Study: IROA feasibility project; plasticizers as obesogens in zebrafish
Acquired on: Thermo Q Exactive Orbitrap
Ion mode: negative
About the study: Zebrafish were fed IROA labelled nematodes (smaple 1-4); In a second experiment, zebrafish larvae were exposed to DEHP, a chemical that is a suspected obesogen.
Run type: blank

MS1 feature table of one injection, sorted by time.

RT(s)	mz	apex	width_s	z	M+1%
238	242.907	5.5e3	3	-	-
238	308.915	9.5e3	6	-	-
239	90.981	6.2e3	1	-	-
239	120.002	5.9e3	5	-	-
239	290.933	5.9e3	2	-	-
239	322.898	3.4e4	228	-	-
239	231.932	6.2e3	3	-	-
239	308.930	5.5e3	2	-	-
240	259.876	1.7e4	3	-	-
240	98.024	6.2e3	2	-	-
240	238.877	1.8e4	1	-	-
240	440.885	1.2e4	1	-	-
240	306.944	6.0e3	4	-	-
240	162.839	9.6e3	3	-	-
241	100.985	1.6e4	3	-	-
241	115.999	6.4e3	4	-	-
241	242.906	9.1e3	3	-	-
241	100.988	4.3e4	2	-	-
241	113.989	1.6e4	12	-	-
241	184.970	6.1e3	3	-	-
242	215.010	1.2e4	3	-	-
242	160.842	8.7e3	5	-	-
242	226.927	5.8e3	4	-	-
242	114.019	8.8e3	6	-	-
242	176.936	4.0e4	313	-	-
242	148.955	1.7e4	3	-	-
242	101.007	1.4e4	1	-	-
242	104.953	1.2e4	2	-	-
242	156.962	1.2e4	2	-	-
242	178.884	6.1e3	4	-	-
243	100.988	4.1e4	1	-	-
243	221.941	1.2e4	1	-	-
243	178.977	1.0e4	2	-	-
243	446.898	5.9e3	2	-	-
243	98.024	6.2e3	3	-	-
244	198.894	1.5e4	1	-	-
244	219.893	1.3e4	3	-	-
244	100.988	4.0e4	2	-	-
244	94.980	6.4e3	5	-	-
244	263.939	5.5e3	6	-	-
245	536.897	1.2e4	1	-	-
245	310.932	1.3e4	2	-	-
245	446.899	5.6e3	3	-	-
246	162.989	6.1e3	3	-	-
246	232.913	5.5e3	3	-	-
246	178.978	8.9e3	6	-	-
246	229.963	5.9e3	8	-	-
246	172.970	1.9e4	1	-	-
246	238.877	1.6e4	1	-	-
246	208.917	1.4e4	1	-	-
246	92.007	4.3e4	10	-	-
246	157.979	5.4e3	2	-	-
247	224.963	1.3e4	1	-	-
247	306.944	6.6e3	5	-	-
247	170.942	1.4e4	2	-	-
247	98.024	1.1e4	2	-	-
247	440.886	6.0e3	3	-	-
247	290.934	5.5e3	4	-	-
247	308.930	6.5e3	3	-	-
248	180.999	6.1e3	5	-	-
248	88.901	4.3e4	4	-	-
248	144.978	5.8e3	2	-	-
248	162.982	1.6e4	4	-	-
249	118.992	1.5e4	4	-	-
249	246.970	1.0e4	5	-	-
249	102.949	5.7e3	3	-	-
249	160.842	5.5e3	4	-	-
249	446.900	6.2e3	3	-	-
249	290.934	5.8e3	3	-	-
250	132.995	1.4e4	2	-	-
250	308.915	9.3e3	9	-	-
251	78.958	1.3e4	3	-	-
251	114.019	1.1e4	2	-	-
251	180.999	6.0e3	6	-	-
251	536.896	5.8e3	2	-	-
252	310.932	1.0e4	12	-	-
252	232.914	6.3e3	2	-	-
252	115.999	6.2e3	4	-	-
252	91.026	5.7e3	3	-	-
252	157.979	5.6e3	1	-	-
253	100.988	4.0e4	2	-	-
253	120.002	1.2e4	3	-	-
253	306.944	6.3e3	7	-	-
253	94.980	1.1e4	8	-	-
253	256.955	1.9e4	8	-	-
253	278.981	1.5e4	1	-	-
253	162.988	7.1e3	12	-	-
254	268.953	1.4e4	2	-	-
254	162.839	6.0e3	5	-	-
254	446.900	5.9e3	3	-	-
254	176.961	1.6e4	1	-	-
255	246.971	6.4e3	4	-	-
255	136.932	5.7e3	2	-	-
255	103.999	5.5e3	3	-	-
255	157.979	5.4e3	1	-	-
256	248.960	1.3e4	1	-	-
256	536.897	6.7e3	4	-	-
256	160.842	5.4e3	4	-	-
256	304.914	1.4e4	3	-	-
256	222.937	1.2e4	5	-	-
256	180.900	5.5e3	3	-	-
256	104.953	1.3e4	1	-	-
256	440.884	1.1e4	4	-	-
257	259.876	1.8e4	3	-	-
257	140.986	1.5e4	1	-	-
257	216.939	6.0e3	3	-	-
257	78.958	1.6e4	2	-	-
257	160.842	1.1e4	1	-	-
257	446.899	1.0e4	6	-	-
257	112.989	7.2e3	5	-	-
257	102.019	5.6e3	4	-	-
257	256.902	1.2e4	3	-	-
258	100.985	1.4e4	1	-	-
259	88.901	4.3e4	1	-	-
259	304.914	1.7e4	3	-	-
259	178.977	8.9e3	2	-	-
259	232.914	5.9e3	5	-	-
259	184.970	1.1e4	3	-	-
259	115.015	1.1e4	2	-	-
259	290.933	5.6e3	3	-	-
259	298.916	1.2e4	4	-	-
260	246.970	5.5e3	2	-	-
260	313.946	5.3e3	2	-	-
260	132.030	1.7e4	4	-	-
260	216.938	7.8e3	2	-	-
260	307.928	2.1e4	15	-	-
260	224.963	1.7e4	2	-	-
260	138.965	1.7e4	2	-	-
260	148.025	1.2e4	3	-	-
261	144.945	5.6e3	4	-	-
261	202.970	1.4e4	2	-	-
261	115.015	9.3e3	5	-	-
261	88.902	3.9e4	2	-	-
261	98.024	1.1e4	6	-	-
262	120.002	9.7e3	4	-	-
262	180.999	8.6e3	3	-	-
262	156.963	8.8e3	6	-	-
262	89.077	4.0e4	2	-	-
262	146.946	2.1e4	4	-	-
263	219.893	1.4e4	2	-	-
263	312.895	1.3e4	2	-	-
263	138.965	1.5e4	2	-	-
263	229.963	9.8e3	4	-	-
263	196.921	2.9e4	190	-	-
263	166.924	1.7e4	2	-	-
263	152.978	1.7e4	1	-	-
263	302.899	6.0e3	10	-	-
264	246.944	1.3e4	3	-	-
264	238.878	1.4e4	3	-	-
264	226.928	5.7e3	4	-	-
265	178.977	5.9e3	1	-	-
265	263.939	1.0e4	8	-	-
265	306.944	6.2e3	5	-	-
266	100.988	4.0e4	2	-	-
266	118.987	2.3e4	22	-	-
266	157.979	6.3e3	7	-	-
266	530.878	1.5e4	2	-	-
266	419.906	5.3e3	3	-	-
266	216.939	6.4e3	6	-	-
266	88.901	4.2e4	3	-	-
267	231.978	1.1e4	1	-	-
267	148.954	1.4e4	5	-	-
267	172.970	1.3e4	1	-	-
267	340.937	1.1e4	2	-	-
267	114.019	1.0e4	5	-	-
267	290.933	5.6e3	4	-	-
268	248.960	1.1e4	3	-	-
268	100.988	4.2e4	4	-	-
268	121.030	1.3e4	2	-	-
268	150.962	1.2e4	1	-	-
268	94.980	9.6e3	4	-	-
268	132.868	5.9e3	5	-	-
268	162.988	1.0e4	7	-	-
268	162.839	6.4e3	2	-	-
268	256.901	1.1e4	3	-	-
268	115.015	1.0e4	4	-	-
268	127.015	5.9e3	4	-	-
269	446.899	6.1e3	6	-	-
269	146.967	5.5e3	3	-	-
270	113.989	2.1e4	3	-	-
270	178.949	1.4e4	2	-	-
270	80.974	3.0e4	17	-	-
270	88.901	4.5e4	3	-	-
270	328.907	1.3e4	2	-	-
270	178.977	1.1e4	4	-	-
270	196.941	5.3e3	9	-	-
271	208.947	1.4e4	2	-	-
271	263.939	5.7e3	22	-	-
271	98.024	1.1e4	10	-	-
272	164.957	1.9e4	2	-	-
272	278.981	1.5e4	2	-	-
272	232.914	5.5e3	7	-	-
272	101.007	1.2e4	2	-	-
272	219.893	1.1e4	2	-	-
272	180.999	6.1e3	3	-	-
272	334.877	6.6e3	2	-	-
273	304.914	1.7e4	2	-	-
273	144.923	1.6e4	2	-	-
273	208.917	1.1e4	3	-	-
273	148.025	6.0e3	6	-	-
273	302.898	6.0e3	10	-	-
273	536.897	5.8e3	10	-	-
273	134.865	5.4e3	3	-	-
273	89.076	3.5e4	2	-	-
273	94.980	1.3e4	3	-	-
273	102.949	5.7e3	2	-	-
274	178.977	8.1e3	6	-	-
274	120.002	6.1e3	12	-	-
274	90.980	5.4e3	8	-	-
274	306.944	5.7e3	2	-	-
274	144.976	1.5e4	2	-	-
274	268.953	1.4e4	3	-	-
274	286.933	6.0e3	3	-	-
274	160.842	6.0e3	4	-	-
275	180.999	6.7e3	9	-	-
276	284.918	2.0e4	3	-	-
276	148.025	6.2e3	5	-	-
276	80.975	2.4e4	8	-	-
276	246.971	1.0e4	1	-	-
276	133.014	1.4e4	3	-	-
276	103.003	1.1e4	2	-	-
276	242.906	9.8e3	3	-	-
277	100.988	4.0e4	5	-	-
277	352.930	1.0e4	4	-	-
277	224.963	1.3e4	5	-	-
277	446.899	5.8e3	6	-	-
277	160.842	6.4e3	4	-	-
278	330.923	9.8e3	4	-	-
278	162.988	5.7e3	5	-	-
278	156.962	6.4e3	6	-	-
279	216.939	6.5e3	8	-	-
279	162.839	5.5e3	2	-	-
279	198.894	1.5e4	4	-	-
279	290.933	5.7e3	5	-	-
279	157.978	5.4e3	1	-	-
279	100.988	3.7e4	2	-	-
280	94.980	6.4e3	1	-	-
280	88.902	4.1e4	3	-	-
280	312.895	1.4e4	3	-	-
280	91.995	9.7e3	2	-	-
280	115.015	6.1e3	8	-	-
280	148.025	5.4e3	3	-	-
281	530.881	1.5e4	2	-	-
281	286.934	1.1e4	3	-	-
281	232.913	8.0e3	6	-	-
281	130.015	6.0e3	2	-	-
282	144.975	1.1e4	1	-	-
282	178.958	1.5e4	1	-	-
282	219.893	1.3e4	2	-	-
283	114.019	1.0e4	6	-	-
283	310.931	1.4e4	2	-	-
283	94.980	6.6e3	4	-	-
283	221.940	1.6e4	1	-	-
283	256.902	1.3e4	2	-	-
283	78.958	1.8e4	3	-	-
283	231.978	9.9e3	5	-	-
283	229.963	6.1e3	10	-	-
284	140.986	1.3e4	2	-	-
284	157.979	5.6e3	4	-	-
284	100.988	4.2e4	4	-	-
284	222.947	1.2e4	2	-	-
284	278.980	1.9e4	2	-	-
284	148.955	1.5e4	1	-	-
284	286.933	5.9e3	2	-	-
285	178.977	9.7e3	3	-	-
285	302.898	6.6e3	6	-	-
285	102.949	5.9e3	3	-	-
285	334.877	5.8e3	3	-	-
285	132.030	1.5e4	1	-	-
285	156.962	9.5e3	6	-	-
285	148.025	6.3e3	9	-	-
286	304.914	1.6e4	2	-	-
286	100.988	4.1e4	2	-	-
286	91.995	5.3e3	1	-	-
286	352.931	6.1e3	15	-	-
286	120.002	6.1e3	3	-	-
286	198.894	1.1e4	2	-	-
287	259.876	1.9e4	4	-	-
287	232.914	6.1e3	5	-	-
287	446.899	5.6e3	5	-	-
287	208.947	1.4e4	2	-	-
287	308.915	1.1e4	5	-	-
287	132.868	6.1e3	2	-	-
287	330.923	9.2e3	5	-	-
288	178.949	1.5e4	1	-	-
288	157.979	6.1e3	3	-	-
288	313.945	5.5e3	3	-	-
289	80.974	2.8e4	32	-	-
289	152.978	2.0e4	1	-	-
289	310.931	1.4e4	2	-	-
289	160.918	1.1e4	2	-	-
290	98.024	1.3e4	3	-	-
290	140.986	1.2e4	3	-	-
290	178.977	7.7e3	5	-	-
290	263.939	6.4e3	3	-	-
291	286.933	6.4e3	3	-	-
291	144.945	1.0e4	7	-	-
291	94.980	1.0e4	1	-	-
291	197.940	5.4e3	2	-	-
291	115.015	9.6e3	3	-	-
291	330.923	9.2e3	3	-	-
291	198.894	6.5e3	6	-	-
292	220.949	5.4e3	2	-	-
292	130.014	6.1e3	4	-	-
292	90.981	5.9e3	2	-	-
292	302.898	6.2e3	4	-	-
293	328.907	1.3e4	1	-	-
293	238.878	1.1e4	1	-	-
293	419.906	6.3e3	5	-	-
293	100.988	4.4e4	6	-	-
294	162.988	1.2e4	7	-	-
294	440.886	1.2e4	2	-	-
294	340.938	1.1e4	2	-	-
294	310.931	6.5e3	1	-	-
294	256.902	5.6e3	8	-	-
294	144.976	1.3e4	2	-	-
295	88.901	4.0e4	3	-	-
295	89.076	4.0e4	2	-	-
295	138.965	1.6e4	6	-	-
295	246.970	1.2e4	1	-	-
295	308.930	1.1e4	5	-	-
295	115.999	6.5e3	6	-	-
295	536.897	5.9e3	3	-	-
295	157.979	5.6e3	2	-	-
296	178.977	6.1e3	2	-	-
296	530.879	1.3e4	2	-	-
296	446.899	1.2e4	4	-	-
296	232.914	6.0e3	5	-	-
296	219.950	5.7e3	3	-	-
296	290.933	5.7e3	2	-	-
296	308.915	5.5e3	2	-	-
296	278.980	1.5e4	1	-	-
296	100.988	3.9e4	5	-	-
297	144.945	9.5e3	3	-	-
297	318.829	6.3e3	3	-	-
297	156.963	6.0e3	4	-	-
298	178.977	7.7e3	2	-	-
298	91.026	5.5e3	10	-	-
298	140.986	1.1e4	1	-	-
299	224.963	1.2e4	2	-	-
299	310.931	1.2e4	3	-	-
299	231.931	5.8e3	3	-	-
299	286.933	6.1e3	11	-	-
299	172.970	1.5e4	2	-	-
299	160.842	5.8e3	4	-	-
299	91.995	5.7e3	2	-	-
299	78.958	1.4e4	5	-	-
299	302.898	6.1e3	5	-	-
299	229.963	5.7e3	6	-	-
300	88.901	4.2e4	3	-	-
300	100.988	4.0e4	2	-	-
301	308.931	5.6e3	2	-	-
301	312.895	1.4e4	4	-	-
301	313.946	6.4e3	3	-	-
302	127.015	5.3e3	7	-	-
302	170.941	1.5e4	3	-	-
302	94.980	1.0e4	5	-	-
302	100.988	3.8e4	3	-	-
302	238.891	1.9e4	9	-	-
302	290.933	5.8e3	6	-	-
302	116.950	5.5e3	5	-	-
303	268.953	1.2e4	3	-	-
303	115.999	8.8e3	3	-	-
303	352.930	5.5e3	4	-	-
304	150.962	1.4e4	2	-	-
304	160.918	1.2e4	5	-	-
304	166.924	1.1e4	3	-	-
304	308.915	1.0e4	3	-	-
304	302.899	1.0e4	2	-	-
305	113.989	2.0e4	2	-	-
305	101.007	6.0e3	3	-	-
305	100.988	4.1e4	5	-	-
305	148.025	6.5e3	13	-	-
305	162.839	6.5e3	5	-	-
305	144.945	5.8e3	5	-	-
305	256.902	1.0e4	7	-	-
305	115.015	9.8e3	4	-	-
305	102.949	5.6e3	3	-	-
306	132.995	1.5e4	2	-	-
306	114.020	1.0e4	3	-	-
306	310.932	1.1e4	2	-	-
306	306.944	6.4e3	3	-	-
306	90.995	5.6e3	1	-	-
307	178.884	5.4e3	2	-	-
307	160.842	5.7e3	4	-	-
307	259.876	1.5e4	2	-	-
308	219.893	1.1e4	3	-	-
308	148.944	6.1e3	4	-	-
308	231.978	1.1e4	3	-	-
308	204.980	2.3e4	11	-	-
309	180.999	1.3e4	3	-	-
309	98.024	1.2e4	2	-	-
309	310.932	1.0e4	7	-	-
309	89.076	4.4e4	2	-	-
309	286.934	1.1e4	4	-	-
309	162.988	8.7e3	11	-	-
310	184.970	1.3e4	2	-	-
310	156.962	5.4e3	2	-	-
310	263.939	9.8e3	2	-	-
311	530.879	1.6e4	1	-	-
